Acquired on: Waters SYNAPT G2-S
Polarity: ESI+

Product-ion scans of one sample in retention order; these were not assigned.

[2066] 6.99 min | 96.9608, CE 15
51.921 27
63.462 91
63.851 100
64.825 99
74.990 24
77.312 18
87.182 24

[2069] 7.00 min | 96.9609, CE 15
57.547 100
57.636 85
59.624 49
78.171 22
80.099 54
88.809 21

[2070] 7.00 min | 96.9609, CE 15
72.383 100
87.189 45

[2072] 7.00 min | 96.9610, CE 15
61.911 25
62.943 48
65.035 32
93.014 100

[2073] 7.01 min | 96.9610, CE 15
80.974 100

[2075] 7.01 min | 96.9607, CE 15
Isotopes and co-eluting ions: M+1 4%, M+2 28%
51.058 88
54.319 36
62.968 100
71.255 50
71.292 45
74.565 38
79.177 50
91.621 74

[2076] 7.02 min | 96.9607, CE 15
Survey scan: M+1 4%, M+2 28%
87.756 100

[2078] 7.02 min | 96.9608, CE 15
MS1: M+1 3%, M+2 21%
59.524 52
61.459 100
70.699 65
71.751 48
81.640 71
87.610 65
90.994 48
95.032 61

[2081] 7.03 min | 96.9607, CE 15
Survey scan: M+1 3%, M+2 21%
52.679 92
66.701 87
74.542 100
78.508 99
89.572 97

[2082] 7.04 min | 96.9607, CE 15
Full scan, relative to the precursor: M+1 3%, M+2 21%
50.221 34
57.331 100
72.789 34
79.530 84

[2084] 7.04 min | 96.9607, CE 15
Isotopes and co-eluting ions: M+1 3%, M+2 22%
53.596 100
56.134 28
59.074 86
69.312 32
78.035 44
94.536 82
95.079 28

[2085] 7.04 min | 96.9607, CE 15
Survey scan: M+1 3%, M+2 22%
76.504 100

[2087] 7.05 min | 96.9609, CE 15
53.854 59
55.960 36
63.716 27
67.381 36
73.869 100
82.160 32
94.516 86

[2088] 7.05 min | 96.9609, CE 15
50.323 100

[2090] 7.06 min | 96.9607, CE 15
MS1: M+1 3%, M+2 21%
51.850 30
53.499 48
57.511 100
62.460 73
63.459 40
70.442 28
75.429 49
81.515 91
81.674 76
84.786 16

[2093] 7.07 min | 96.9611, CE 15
56.138 79
58.810 39
59.649 25
63.054 32
63.126 30
63.187 39
65.926 52
71.548 91
72.214 51
74.352 72
84.594 25
89.254 100
93.832 35

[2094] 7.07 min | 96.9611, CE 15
52.845 43
82.628 68
84.768 100

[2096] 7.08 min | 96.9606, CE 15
50.705 23
50.967 41
56.525 21
63.254 31
67.197 35
69.230 23
70.459 48
72.798 100
74.696 30
76.073 72
78.682 82
80.541 68
88.003 37
94.671 25

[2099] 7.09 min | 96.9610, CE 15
54.409 33
58.415 74
60.944 26
61.422 20
63.447 17
65.319 100
66.464 17
69.110 27
69.322 40
70.887 33
79.799 53
86.040 32
88.481 30
94.535 39

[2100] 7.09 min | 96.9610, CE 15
51.167 100

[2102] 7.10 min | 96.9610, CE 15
51.338 23
53.413 100
56.765 39
59.313 33
61.242 70
68.612 27
68.810 40
74.417 29
75.293 21
77.644 20
81.347 32
85.653 27
89.501 31

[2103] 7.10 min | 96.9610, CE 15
56.453 100

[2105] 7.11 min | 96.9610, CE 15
57.003 100
65.048 33
72.970 37
81.021 65
83.956 69
87.962 59

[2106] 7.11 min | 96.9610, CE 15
86.109 100

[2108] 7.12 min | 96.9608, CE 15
50.046 100
61.018 20
62.894 25
68.102 65

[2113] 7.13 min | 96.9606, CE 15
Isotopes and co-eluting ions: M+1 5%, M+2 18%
50.058 76
53.019 89
54.992 53
64.945 79
67.970 100
71.964 87
90.870 52
90.894 42

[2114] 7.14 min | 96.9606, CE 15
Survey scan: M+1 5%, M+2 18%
50.173 96
56.030 100

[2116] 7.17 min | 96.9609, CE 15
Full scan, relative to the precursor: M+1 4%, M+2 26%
50.306 20
50.896 25
54.199 16
56.658 26
60.864 17
62.842 17
63.107 36
63.464 58
68.087 25
70.185 17
70.755 100
72.374 34
91.274 49
93.750 14

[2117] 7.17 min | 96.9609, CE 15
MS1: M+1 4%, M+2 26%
56.253 100
60.762 25

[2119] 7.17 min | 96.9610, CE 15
53.926 41
64.915 100
67.894 65
69.067 44

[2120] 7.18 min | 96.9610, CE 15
52.804 52
73.382 48
76.502 100
91.530 46
93.609 42

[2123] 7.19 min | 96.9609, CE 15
64.076 100

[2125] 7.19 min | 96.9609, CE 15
87.005 100

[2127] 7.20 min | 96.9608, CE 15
50.922 98
52.984 100
62.929 28
68.921 42
75.097 28
77.063 36

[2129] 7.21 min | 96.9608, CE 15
75.393 100

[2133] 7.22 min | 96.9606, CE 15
61.873 17
71.985 38
82.875 100

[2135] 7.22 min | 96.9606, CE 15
95.377 100

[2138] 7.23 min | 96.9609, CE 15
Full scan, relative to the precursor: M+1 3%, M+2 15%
81.972 100

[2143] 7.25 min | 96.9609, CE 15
61.631 100

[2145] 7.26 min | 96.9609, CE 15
56.112 100

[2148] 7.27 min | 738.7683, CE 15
116.072 46
222.274 46
364.704 80
457.732 49
609.239 45
634.877 64
675.353 55
677.696 52
688.885 51
700.236 77
707.803 86
714.950 52
722.205 71
727.520 100
727.757 65
730.469 48
731.147 73
734.388 73

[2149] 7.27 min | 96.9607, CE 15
57.166 100

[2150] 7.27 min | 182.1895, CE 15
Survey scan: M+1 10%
140.054 50
143.073 55
160.166 100
182.193 76

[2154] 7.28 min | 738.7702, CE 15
84.082 14
86.066 12
266.947 13
511.318 12
579.770 22
585.790 14
627.731 13
631.134 22
687.873 12
688.458 37
704.085 16
712.372 15
727.632 25
728.591 100
729.032 16
729.764 13
731.386 15
732.289 45

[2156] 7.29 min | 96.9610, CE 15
80.365 100

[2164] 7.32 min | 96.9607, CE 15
81.105 100

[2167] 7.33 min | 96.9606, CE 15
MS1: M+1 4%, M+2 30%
70.398 77
81.792 100

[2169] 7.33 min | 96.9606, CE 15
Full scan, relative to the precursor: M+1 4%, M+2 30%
52.694 100

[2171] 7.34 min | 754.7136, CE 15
81.062 42
579.213 81
634.549 30
641.898 65
678.436 100
690.042 87
698.714 39
700.236 65
702.120 93
710.607 40
717.750 41
731.506 35
738.742 63
738.937 55
744.371 31
747.738 35
751.197 79
752.638 48

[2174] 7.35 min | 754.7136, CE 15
86.096 76
374.416 59
477.227 55
525.342 55
542.739 61
586.853 88
595.618 64
597.845 94
674.229 63
690.783 70
699.717 70
705.135 84
714.173 64
718.190 100
723.695 79
728.025 52
742.106 53
747.404 49

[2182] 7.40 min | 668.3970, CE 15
119.843 54
174.156 100
235.178 86
271.134 54
338.672 52
346.205 48
500.319 60
513.987 49
529.801 44
550.619 73
552.800 55
611.824 46
625.792 51
638.524 85
643.370 50
644.225 69
652.124 90
653.372 100

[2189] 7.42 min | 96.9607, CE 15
50.981 100
60.969 64
65.009 19
65.888 68
71.940 89
76.079 40
77.884 13
92.019 21
94.015 44

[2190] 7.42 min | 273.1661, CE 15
84.960 8
118.918 7
125.870 12
126.879 12
128.061 5
128.870 16
128.961 9
139.866 12
177.119 11
199.062 7
225.903 11
255.072 22
273.166 100

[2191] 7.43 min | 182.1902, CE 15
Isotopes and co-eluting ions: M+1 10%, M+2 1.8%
97.970 87
100.930 43
115.961 45
170.098 100
182.192 68

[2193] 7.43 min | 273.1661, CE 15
108.960 5
144.869 5
147.006 5
149.927 12
150.087 5
169.914 4
172.862 4
192.956 8
194.085 9
271.011 15
273.165 100

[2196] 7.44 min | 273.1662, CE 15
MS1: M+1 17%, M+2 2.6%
52.899 14
55.930 27
59.077 12
64.078 13
75.945 12
76.939 16
79.075 20
88.873 18
95.917 21
109.959 10
112.885 38
115.968 15
124.074 10
150.916 11
192.932 8
196.109 16
203.135 11
273.165 100

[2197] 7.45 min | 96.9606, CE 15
50.687 100
52.625 34
58.041 21
93.014 18

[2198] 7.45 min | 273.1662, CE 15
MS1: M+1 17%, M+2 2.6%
91.053 4
132.903 7
136.060 4
136.871 3
148.908 3
155.857 10
172.858 6
173.868 3
194.084 20
254.721 6
258.187 4
266.840 5
273.166 100

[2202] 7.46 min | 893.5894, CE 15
86.096 31
129.102 39
733.688 49
774.381 100
863.302 25
870.851 32
872.848 48
882.176 32
883.090 29
884.575 25
884.644 26
885.520 26
889.807 27
891.179 24
891.397 30
891.613 61
892.017 32
893.581 29

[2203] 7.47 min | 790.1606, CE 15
86.096 44
129.103 55
587.217 62
613.339 45
680.047 43
688.491 47
705.199 45
721.991 42
755.526 85
756.167 70
760.406 44
760.842 82
762.669 42
763.006 40
765.703 70
775.508 52
776.037 73
778.919 100

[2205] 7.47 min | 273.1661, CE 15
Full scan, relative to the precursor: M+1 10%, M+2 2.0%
79.980 4
100.108 6
116.123 6
133.900 6
141.070 6
142.082 11
155.860 5
157.950 5
173.865 3
175.133 3
183.896 4
185.083 6
189.986 6
191.878 4
210.929 9
211.144 4
235.175 6
273.165 100

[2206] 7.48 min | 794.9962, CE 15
120.081 50
129.101 68
699.054 40
717.431 63
743.237 40
748.784 42
749.657 71
753.270 45
765.309 100
766.763 41
774.463 45
782.031 76
786.073 83
788.530 56
789.738 54
791.059 57
793.324 71
795.002 40

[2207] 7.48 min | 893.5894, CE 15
120.081 35
779.384 41
831.919 100
852.694 35
855.677 38
867.202 36
868.259 39
872.071 36
873.827 52
874.047 40
880.981 39
882.772 39
884.715 44
888.581 58
889.810 46
891.110 33
891.199 50
892.030 36

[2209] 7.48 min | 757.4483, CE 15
120.079 57
634.560 46
643.268 51
665.799 100
666.384 47
676.765 42
678.529 42
690.471 51
706.201 46
718.018 51
731.791 71
738.294 52
742.878 48
745.211 49
745.761 82
750.466 49
751.569 46
755.366 44

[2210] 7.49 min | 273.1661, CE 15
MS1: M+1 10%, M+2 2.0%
96.973 4
96.995 5
136.061 4
150.920 9
156.853 4
163.117 5
178.069 4
184.127 3
194.086 4
197.981 3
212.962 4
273.165 100

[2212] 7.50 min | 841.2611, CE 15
70.006 47
84.081 43
100.989 65
129.103 41
717.428 39
717.925 35
728.908 81
741.796 46
786.324 30
797.956 100
812.136 45
816.363 34
817.522 55
824.996 34
830.604 55
831.611 40
838.428 71
839.498 57

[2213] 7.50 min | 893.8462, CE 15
84.080 58
129.103 100
631.398 61
717.424 68
777.412 56
786.669 48
824.492 56
862.360 63
869.330 57
875.702 56
877.442 49
878.126 68
884.665 51
888.479 53
888.669 69
888.793 51
891.469 48
891.723 47

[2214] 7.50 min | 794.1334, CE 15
84.044 74
129.102 73
136.075 71
520.292 60
549.994 65
574.861 68
676.151 59
677.690 93
699.390 64
717.424 97
739.730 96
741.773 87
774.008 82
774.481 60
783.650 85
788.015 100
788.741 59
791.797 84

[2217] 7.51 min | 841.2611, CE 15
129.103 100
699.385 54
717.430 96
717.934 43
758.670 44
760.416 77
773.972 55
793.046 45
824.489 63
824.992 74
829.018 42
829.149 65
830.421 56
831.706 45
832.695 49
835.848 75
839.148 41
839.611 41

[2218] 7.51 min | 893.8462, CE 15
129.102 57
717.427 100
774.974 41
824.995 77
859.908 60
879.146 43
881.931 59
883.476 48
886.725 58
888.216 45
890.513 66
890.937 61
891.341 54
891.462 65
891.775 51
891.909 43
891.998 55
893.846 43

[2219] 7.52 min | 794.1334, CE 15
84.044 39
84.081 52
86.097 44
129.102 100
187.143 37
342.128 36
586.233 41
621.694 62
650.403 47
699.720 72
717.432 62
737.752 72
738.462 46
760.173 37
781.592 48
785.221 40
787.163 43
787.873 82

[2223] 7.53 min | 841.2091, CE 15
84.081 54
120.081 59
129.102 70
659.941 42
699.390 43
717.432 100
746.461 54
748.571 43
772.036 63
790.128 44
794.587 66
811.783 57
823.940 68
824.501 46
832.656 41
832.794 87
838.200 45
839.312 60

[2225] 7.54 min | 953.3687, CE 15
129.103 14
717.430 14
717.936 11
802.296 17
824.485 17
824.993 14
938.592 12
940.966 11
941.040 11
942.282 18
942.489 13
944.063 12
947.143 10
950.282 18
950.778 12
950.914 18
951.433 10
953.366 100

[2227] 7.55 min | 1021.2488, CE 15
104.053 31
717.427 32
717.930 38
800.149 39
807.723 50
824.991 45
882.610 71
913.194 43
996.908 38
998.382 34
1002.781 40
1009.532 34
1014.039 31
1016.102 37
1016.534 37
1018.887 36
1019.520 62
1021.244 100
